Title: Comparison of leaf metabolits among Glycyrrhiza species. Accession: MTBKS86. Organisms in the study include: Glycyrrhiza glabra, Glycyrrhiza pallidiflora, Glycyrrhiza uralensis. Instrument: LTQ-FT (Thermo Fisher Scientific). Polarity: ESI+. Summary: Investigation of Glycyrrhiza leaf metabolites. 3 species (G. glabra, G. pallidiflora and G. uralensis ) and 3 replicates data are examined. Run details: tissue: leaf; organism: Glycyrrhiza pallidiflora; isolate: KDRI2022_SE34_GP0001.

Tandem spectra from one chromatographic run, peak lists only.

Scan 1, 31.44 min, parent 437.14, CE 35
strong (>30%): 377.25 375.19
medium (5-30%): 419.16 329.12 293.13
weak (<5%): 376.19 335.18

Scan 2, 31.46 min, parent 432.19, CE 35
strong (>30%): 397.09 306.91
medium (5-30%): 414.67 396.44 288.95 163.00
weak (<5%): 379.08 378.41 271.00 253.04 145.03 127.11

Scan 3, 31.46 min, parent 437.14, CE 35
strong (>30%): 377.12 375.15
medium (5-30%): 419.14 293.13
weak (<5%): 335.21 329.19

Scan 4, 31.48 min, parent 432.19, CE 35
strong (>30%): 396.97 307.09
medium (5-30%): 414.81 378.85 288.91 162.96
weak (<5%): 413.91 306.40 144.94

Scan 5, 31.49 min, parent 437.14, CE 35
strong (>30%): 375.18
medium (5-30%): 419.14 377.20 293.11
weak (<5%): 393.12 376.51 335.25 329.20

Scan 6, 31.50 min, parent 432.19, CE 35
strong (>30%): 396.97
medium (5-30%): 414.80 378.92 306.97 288.96 163.06
weak (<5%): 413.48 361.03 306.30 144.94 127.06

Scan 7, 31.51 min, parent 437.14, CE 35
strong (>30%): 377.17 375.19
medium (5-30%): 419.13 335.21 293.12
weak (<5%): 393.12 376.29 329.19

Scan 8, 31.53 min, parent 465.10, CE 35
strong (>30%): 303.08
weak (<5%): 447.11

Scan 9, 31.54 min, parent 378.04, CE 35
strong (>30%): 309.99

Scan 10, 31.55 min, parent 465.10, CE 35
strong (>30%): 303.05
weak (<5%): 447.17

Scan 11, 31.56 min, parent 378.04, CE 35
strong (>30%): 309.96

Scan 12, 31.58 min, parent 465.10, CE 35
strong (>30%): 303.11
weak (<5%): 447.08

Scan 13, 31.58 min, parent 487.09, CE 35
strong (>30%): 325.13 185.04
medium (5-30%): 459.18 335.16 324.48
weak (<5%): 469.20 443.32 425.29 405.76 355.24 311.21

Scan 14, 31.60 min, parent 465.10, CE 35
strong (>30%): 303.09

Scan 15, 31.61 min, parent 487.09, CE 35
strong (>30%): 325.06 185.12
weak (<5%): 469.24 459.18 443.20 405.72 335.22 323.85

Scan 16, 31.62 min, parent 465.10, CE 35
strong (>30%): 303.11
weak (<5%): 447.10

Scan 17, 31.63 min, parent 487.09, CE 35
strong (>30%): 325.06 185.05
medium (5-30%): 459.15 335.16
weak (<5%): 469.18 442.99 405.40

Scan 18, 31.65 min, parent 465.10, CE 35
strong (>30%): 303.09
weak (<5%): 447.15

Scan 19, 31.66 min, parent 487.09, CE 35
strong (>30%): 325.04 185.06
medium (5-30%): 335.20 324.42
weak (<5%): 469.25 459.25 443.25 441.24 405.52 397.14 355.35 337.19

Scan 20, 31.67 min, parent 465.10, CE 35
strong (>30%): 303.11

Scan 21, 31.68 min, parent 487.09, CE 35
strong (>30%): 325.08 185.05
weak (<5%): 469.01 459.18 443.30 441.36 405.82 337.07 335.19

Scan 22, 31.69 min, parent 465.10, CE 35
strong (>30%): 303.08
weak (<5%): 447.19

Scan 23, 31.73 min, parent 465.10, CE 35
strong (>30%): 303.08

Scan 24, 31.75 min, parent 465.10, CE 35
strong (>30%): 303.06

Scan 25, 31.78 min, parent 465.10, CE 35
strong (>30%): 303.08

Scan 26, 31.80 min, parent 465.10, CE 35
strong (>30%): 303.08

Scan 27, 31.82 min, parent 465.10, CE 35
strong (>30%): 303.07

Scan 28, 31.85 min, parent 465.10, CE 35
strong (>30%): 303.09

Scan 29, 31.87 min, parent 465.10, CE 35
strong (>30%): 303.08

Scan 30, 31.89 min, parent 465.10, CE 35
strong (>30%): 303.08

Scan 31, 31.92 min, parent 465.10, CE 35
strong (>30%): 303.09

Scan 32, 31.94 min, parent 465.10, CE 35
strong (>30%): 303.08

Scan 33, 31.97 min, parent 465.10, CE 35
strong (>30%): 303.09

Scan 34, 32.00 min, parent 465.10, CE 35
strong (>30%): 303.11

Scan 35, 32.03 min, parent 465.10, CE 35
strong (>30%): 303.09

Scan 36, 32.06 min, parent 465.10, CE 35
strong (>30%): 303.07
weak (<5%): 447.11

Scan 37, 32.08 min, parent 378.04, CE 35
strong (>30%): 309.96

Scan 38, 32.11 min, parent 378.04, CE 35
strong (>30%): 309.99

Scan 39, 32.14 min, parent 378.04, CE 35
strong (>30%): 309.97

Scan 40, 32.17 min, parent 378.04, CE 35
strong (>30%): 309.95
